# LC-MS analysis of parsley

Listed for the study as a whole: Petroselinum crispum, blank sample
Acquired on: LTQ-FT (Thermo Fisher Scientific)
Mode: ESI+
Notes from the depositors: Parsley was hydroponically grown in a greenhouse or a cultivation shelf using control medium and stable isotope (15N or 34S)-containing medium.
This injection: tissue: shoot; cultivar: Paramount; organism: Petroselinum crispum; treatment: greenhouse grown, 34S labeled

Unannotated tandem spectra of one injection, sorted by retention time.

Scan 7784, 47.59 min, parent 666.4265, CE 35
649.094 999
353.088 35
309.174 34
397.165 33
605.181 32
265.101 28
441.131 24
561.213 24
221.062 23
485.182 20

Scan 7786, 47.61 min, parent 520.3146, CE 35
485.056 999
235.027 130
484.445 125
191.033 97
271.118 89
367.020 80
279.117 66
272.146 64
321.180 43
502.663 37

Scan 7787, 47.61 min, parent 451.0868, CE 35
202.985 999
231.027 25

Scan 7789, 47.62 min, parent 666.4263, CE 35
649.341 999
648.713 256
309.048 52
265.048 51
353.159 45
605.125 36
441.108 33
221.058 29
397.164 26
561.206 25

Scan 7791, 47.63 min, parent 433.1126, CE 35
271.089 999

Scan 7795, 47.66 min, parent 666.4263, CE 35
649.137 999
265.040 38
309.134 37
397.147 29
605.217 27
353.107 23
561.216 23

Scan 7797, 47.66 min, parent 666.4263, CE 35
649.163 999
650.186 212
271.108 129
535.083 80
287.135 64
519.145 53
309.173 28
353.018 27
605.298 27
265.092 25

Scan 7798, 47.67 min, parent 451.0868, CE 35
202.960 999
231.007 33
433.336 20

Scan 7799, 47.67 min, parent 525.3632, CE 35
507.072 999
389.161 366
345.129 316
481.207 219
363.161 200
327.121 191
489.137 172
516.035 119
464.525 116
444.534 114

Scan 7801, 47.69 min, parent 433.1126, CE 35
271.103 999

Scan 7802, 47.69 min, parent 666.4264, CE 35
649.188 999
650.313 150
271.115 83
535.069 47
287.104 43
309.094 41
519.102 35
605.209 34
397.109 29
265.090 26

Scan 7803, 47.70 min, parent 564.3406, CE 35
528.962 999
234.984 147
191.044 129
366.999 88
279.017 86
323.118 65
411.144 54
486.873 28
320.958 25
